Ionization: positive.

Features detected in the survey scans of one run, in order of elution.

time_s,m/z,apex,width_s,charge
951,541.551,2.2e1,6,-
951,689.671,1.8e1,3,-
952,594.602,5.7e1,4,-
952,616.592,4.3e1,8,-
952,532.476,2.8e1,3,-
952,476.441,9.1e0,4,-
952,618.600,4.6e1,14,-
952,596.616,4.1e1,3,-
952,186.984,2.4e1,11,-
952,603.567,2.1e1,5,-
952,653.648,2.1e1,6,-
952,672.662,2.0e1,3,-
952,586.541,2.0e1,4,-
952,627.577,1.4e1,3,-
952,385.237,1.3e1,5,-
952,707.716,1.2e1,3,-
953,550.544,5.4e1,9,-
953,538.539,5.1e1,9,-
953,634.636,4.2e1,13,-
953,660.640,3.4e1,5,-
953,547.498,2.3e1,6,-
953,519.470,1.5e1,6,-
953,138.983,1.2e1,4,-
953,588.546,3.7e1,4,-
953,646.637,3.3e1,5,-
953,498.501,2.1e1,4,-
954,522.501,3.6e1,6,-
954,600.550,2.8e1,8,-
954,484.487,2.3e1,5,-
954,525.534,2.2e1,9,-
954,680.701,1.8e1,5,-
954,928.258,1.6e1,11,-
954,691.685,1.5e1,7,-
954,608.612,5.4e1,22,-
954,524.516,3.8e1,4,-
954,140.999,3.4e1,9,-
954,577.544,3.2e1,6,-
954,567.575,3.2e1,3,-
954,631.601,2.5e1,5,-
954,645.611,2.4e1,12,-
954,700.684,1.7e1,4,-
954,718.732,1.4e1,4,-
954,157.087,1.3e1,6,-
955,223.996,3.0e1,6,-
955,649.643,2.0e1,6,-
955,550.534,5.0e1,6,-
955,540.553,4.3e1,9,-
955,565.555,3.6e1,10,-
955,610.631,3.5e1,6,-
955,560.513,3.5e1,8,-
955,548.510,3.4e1,4,-
955,512.516,2.8e1,7,-
955,633.614,2.7e1,7,-
955,614.589,2.6e1,4,-
955,523.520,1.7e1,2,-
955,587.545,1.3e1,5,-
955,215.129,9.1e0,5,-
956,554.567,5.8e1,13,-
956,143.965,5.3e1,12,-
956,562.531,3.9e1,10,-
956,664.681,3.6e1,5,-
956,546.502,3.3e1,7,-
956,551.549,2.8e1,4,-
956,696.685,1.6e1,3,-
956,105.959,1.0e1,8,-
956,562.537,3.9e1,8,-
956,534.508,3.2e1,9,-
956,553.543,2.9e1,5,-
956,539.553,2.1e1,4,-
956,927.253,2.0e1,3,-
956,443.335,1.2e1,4,-
957,644.617,2.7e1,8,-
957,102.131,2.4e1,31,-
957,598.525,2.1e1,5,-
957,593.577,4.2e1,15,-
957,605.586,3.3e1,4,-
957,141.002,3.2e1,10,-
957,611.620,1.8e1,5,-
958,590.570,5.6e1,9,-
958,568.589,4.8e1,6,1
958,648.644,4.2e1,10,-
958,638.668,4.0e1,9,-
958,609.605,3.0e1,5,-
958,730.729,2.1e1,6,-
958,554.579,4.9e1,5,-
958,182.972,3.8e1,4,-
958,643.593,1.6e1,4,-
958,545.495,1.1e1,7,-
959,606.606,5.0e1,15,-
959,273.180,2.3e1,5,-
959,654.593,2.1e1,5,-
959,628.580,2.0e1,5,-
959,518.475,1.3e1,3,-
959,101.510,1.1e1,5,-
959,644.607,3.4e1,6,-
959,406.342,2.8e1,5,-
959,684.655,1.8e1,7,-
959,507.469,1.2e1,5,-
959,175.149,9.1e0,5,-
960,657.614,1.5e1,4,-
960,530.462,8.1e0,4,-
960,564.552,5.7e1,8,-
960,592.581,5.6e1,5,-
960,630.593,3.2e1,4,-
960,525.533,2.7e1,3,-
960,492.278,2.3e1,4,-
961,275.282,4.2e1,6,-
961,610.625,4.1e1,8,-
961,367.286,3.7e1,4,-
961,526.531,3.0e1,5,-
961,586.549,2.5e1,7,-
961,675.662,1.7e1,5,-
961,443.340,9.8e0,4,-
961,568.578,5.7e1,5,-
961,332.307,4.9e1,4,-
961,618.593,4.0e1,3,-
961,522.512,3.6e1,9,-
961,609.621,3.3e1,4,-
961,647.603,3.0e1,5,-
961,256.158,2.4e1,3,-
961,466.428,2.1e1,8,-
961,928.246,1.4e1,11,-
962,200.172,4.8e1,3,-
962,508.493,2.8e1,3,-
962,165.128,1.7e1,4,-
962,171.153,1.4e1,2,-
962,548.524,3.7e1,6,-
962,678.695,2.9e1,4,-
962,223.999,2.8e1,4,-
962,690.697,2.6e1,3,-
962,100.015,1.7e1,13,-
962,391.295,1.3e1,6,-
963,608.607,5.6e1,4,-
963,642.607,3.5e1,5,-
963,595.611,3.4e1,6,-
963,684.648,2.2e1,3,-
963,284.918,1.5e1,10,-
963,506.462,1.5e1,4,-
963,699.606,1.1e1,5,-
963,215.128,1.1e1,5,-
963,624.644,3.9e1,7,-
963,565.546,2.9e1,4,-
963,494.480,2.8e1,5,-
963,600.544,2.7e1,6,-
963,535.511,2.1e1,7,-
963,715.208,2.1e1,5,-
963,149.025,1.8e1,11,-
964,646.621,3.3e1,3,-
964,510.503,3.2e1,4,-
964,633.606,2.9e1,4,-
964,112.522,2.0e1,9,-
964,518.474,1.5e1,4,-
964,746.755,1.4e1,6,-
964,606.597,5.7e1,3,-
964,554.565,5.6e1,9,-
964,648.633,4.8e1,3,-
964,550.541,4.8e1,16,-
964,146.983,3.4e1,5,-
964,609.610,2.6e1,3,-
964,537.525,2.4e1,8,-
964,601.533,1.5e1,6,-
964,138.978,9.1e0,3,-
965,538.541,5.0e1,8,-
965,927.255,1.9e1,9,-
965,101.514,9.1e0,4,-
966,592.592,5.7e1,4,-
966,570.598,2.4e1,7,-
966,497.496,1.7e1,5,-
966,543.572,1.2e1,4,-
966,519.473,1.1e1,4,-
966,596.610,4.8e1,9,-
966,576.559,4.3e1,7,-
966,650.661,3.8e1,6,-
966,591.559,3.7e1,7,-
966,524.512,3.3e1,3,-
966,573.521,1.5e1,3,-
966,680.615,1.1e1,4,-
967,139.994,5.5e1,13,-
967,582.603,4.6e1,6,-
967,607.605,3.7e1,10,-
967,534.516,2.8e1,5,-
967,584.617,1.9e1,4,-
967,657.619,1.7e1,4,-
967,555.476,1.0e1,4,-
967,606.606,5.8e1,8,-
967,636.652,4.5e1,7,-
967,540.556,4.2e1,3,-
967,638.658,4.1e1,4,1
967,590.574,3.8e1,3,-
967,553.553,3.3e1,5,-
967,522.505,2.9e1,4,-
967,510.492,2.8e1,4,-
967,649.646,2.7e1,9,-
967,273.175,2.6e1,7,-
967,555.576,2.4e1,5,-
967,560.532,2.3e1,3,-
967,141.000,2.3e1,5,-
967,110.021,2.2e1,19,-
967,539.547,2.1e1,6,-
967,513.523,1.7e1,6,-
968,568.587,5.6e1,3,-
968,632.616,4.4e1,27,-
968,614.558,3.1e1,5,-
968,103.961,2.3e1,24,-
968,145.960,2.1e1,4,-
968,575.429,1.3e1,5,-
968,472.478,1.2e1,5,-
968,604.581,5.4e1,9,-
968,662.667,4.5e1,15,-
968,525.529,2.3e1,4,-
968,528.564,1.3e1,4,-
968,507.467,1.1e1,3,-
969,619.603,3.8e1,4,-
969,595.592,3.7e1,8,-
969,617.579,3.1e1,10,-
969,551.541,2.9e1,12,-
969,182.967,2.6e1,3,-
969,102.092,1.5e1,4,-
969,105.959,1.0e1,6,-
970,311.317,5.4e1,4,-
970,671.645,3.0e1,3,-
970,549.521,2.8e1,12,-
970,198.187,1.7e1,2,-
970,684.650,1.7e1,6,-
970,492.452,1.2e1,6,-
970,193.167,7.7e0,3,-
970,250.185,5.2e1,3,-
970,576.548,4.9e1,14,-
970,664.673,4.8e1,11,-
970,301.297,4.8e1,4,-
970,251.205,4.8e1,2,-
970,672.634,3.8e1,6,-
970,243.890,2.9e1,5,-
970,291.224,2.7e1,2,-
970,583.601,2.7e1,5,-
970,512.531,2.3e1,3,-
970,284.191,2.0e1,5,-
970,352.323,1.3e1,4,-
970,697.652,1.1e1,4,-
971,592.580,5.4e1,9,-
971,339.351,2.7e1,6,-
971,742.734,1.3e1,4,-
971,648.652,4.2e1,7,-
971,554.573,4.2e1,5,-
971,619.587,3.3e1,3,-
971,567.565,3.1e1,4,-
971,651.653,2.2e1,7,-
971,110.025,1.1e1,4,-
972,564.550,5.5e1,11,-
972,578.567,5.5e1,20,-
972,621.618,3.9e1,2,-
972,649.636,2.7e1,2,-
972,182.192,2.3e1,5,-
972,629.592,1.8e1,6,-
972,113.018,1.5e1,11,-
972,585.504,1.5e1,6,-
972,182.197,2.1e1,8,-
972,555.566,2.0e1,14,-
972,718.724,1.8e1,4,-
972,613.549,1.2e1,5,-
972,738.701,1.1e1,3,-
973,624.633,5.0e1,4,-
973,524.522,4.6e1,13,-
973,630.592,3.7e1,4,-
973,616.590,3.6e1,8,-
973,664.685,3.0e1,4,-
973,605.592,2.9e1,5,-
973,539.549,2.6e1,11,-
973,500.506,1.2e1,7,-
973,744.695,1.2e1,6,-
973,129.993,1.1e1,6,-
973,593.586,4.8e1,16,-
973,538.541,4.6e1,6,-
973,393.295,1.0e1,4,-
974,552.548,5.5e1,12,1
974,674.665,3.0e1,2,-
974,656.618,2.1e1,8,-
974,568.581,4.9e1,5,-
974,102.131,3.2e1,9,-
974,508.495,2.3e1,4,-
974,541.557,1.4e1,3,-
975,660.638,3.6e1,10,-
975,591.569,3.3e1,10,-
975,635.629,3.1e1,6,-
975,498.508,2.5e1,6,-
975,542.559,1.7e1,4,-
975,580.585,5.8e1,8,-
975,562.537,4.1e1,9,-
975,574.545,2.9e1,6,-
975,182.968,2.8e1,4,-
975,103.961,2.6e1,7,-
975,655.610,2.0e1,5,-
975,696.649,1.9e1,4,-
975,635.160,1.6e1,2,-
975,613.536,1.5e1,5,-
975,157.086,1.2e1,6,-
975,355.286,9.9e0,6,-
975,770.749,8.4e0,4,-
976,581.584,3.6e1,10,-
976,536.514,3.2e1,3,-
976,663.650,3.0e1,4,-
976,551.524,2.3e1,6,-
976,520.481,2.1e1,4,-
976,545.477,9.1e0,5,-
976,579.566,4.4e1,7,-
976,607.599,3.6e1,6,-
976,676.684,3.2e1,8,-
976,609.618,3.1e1,9,-
976,674.646,2.7e1,2,-
976,569.593,2.1e1,5,-
976,100.013,1.8e1,3,-
977,632.616,4.4e1,3,-
977,602.564,3.8e1,11,-
977,678.684,3.1e1,5,-
977,526.538,2.5e1,4,-
977,709.748,1.4e1,2,-
977,622.623,5.1e1,10,-
977,538.529,4.6e1,10,-
977,273.174,3.1e1,9,-
977,600.552,2.4e1,4,-
977,223.999,1.6e1,5,-
978,554.573,4.4e1,11,-
978,610.627,3.9e1,13,-
978,658.615,3.1e1,4,-
978,553.544,2.9e1,9,-
978,528.553,1.6e1,7,-
978,500.526,1.2e1,5,-
978,697.638,1.2e1,5,-
978,590.569,5.5e1,12,-
978,634.626,4.6e1,4,-
978,604.588,4.6e1,5,-
978,554.560,4.4e1,9,-
978,621.611,3.5e1,11,-
978,548.517,3.0e1,5,-
978,103.963,2.2e1,5,-
979,662.642,3.6e1,4,-
979,495.470,9.1e0,4,-
979,608.602,5.5e1,3,-
980,619.587,3.3e1,6,-
980,649.644,2.8e1,12,-
980,651.642,2.6e1,10,-
980,682.640,2.1e1,3,-
980,215.127,1.1e1,5,-
980,592.586,5.9e1,9,-
980,622.635,4.6e1,4,-
980,102.134,3.9e1,8,-
980,512.523,2.9e1,9,-
980,631.599,2.5e1,5,-
980,655.592,1.9e1,6,-
980,640.566,1.8e1,4,-
981,632.605,4.8e1,6,-
981,670.624,2.4e1,4,-
981,686.649,2.4e1,8,-
981,601.552,2.4e1,9,-
981,575.549,2.0e1,5,-
981,140.996,2.0e1,9,-
981,532.489,1.9e1,8,-
981,111.523,1.8e1,10,-
981,620.616,4.6e1,4,-
981,648.636,4.0e1,7,-
981,105.960,1.2e1,14,-
981,301.156,9.1e0,3,-
981,760.691,8.1e0,5,-
982,644.610,2.7e1,6,-
982,582.602,4.1e1,17,-
982,588.557,3.7e1,4,-
982,538.538,3.3e1,4,-
982,139.994,2.9e1,12,-
982,519.453,1.3e1,4,-
983,568.580,5.2e1,6,-
983,660.644,4.2e1,10,-
983,582.592,3.7e1,8,-
983,562.531,3.6e1,12,-
983,567.569,3.2e1,8,-
983,642.600,2.2e1,4,-
983,217.109,1.7e1,5,-
983,756.730,1.2e1,3,-
983,487.363,1.0e1,5,-
983,612.192,4.5e1,7,-
983,616.575,3.1e1,5,-
983,510.503,2.3e1,6,-
983,599.537,8.5e0,5,-
984,580.585,5.7e1,5,-
984,336.334,5.1e1,5,-
984,646.628,4.6e1,10,-
984,927.240,1.6e1,9,-
984,636.636,4.3e1,3,-
984,597.621,3.1e1,4,-
984,563.520,3.0e1,8,-
984,520.490,2.2e1,6,-
984,509.493,1.7e1,6,-
984,493.447,1.5e1,3,-
984,613.557,1.5e1,5,-
985,620.608,4.8e1,3,-
985,564.557,4.7e1,6,-
985,604.578,4.2e1,10,-
985,602.564,3.3e1,9,-
985,638.235,2.8e1,4,-
985,581.580,2.6e1,6,-
985,657.613,2.1e1,4,-
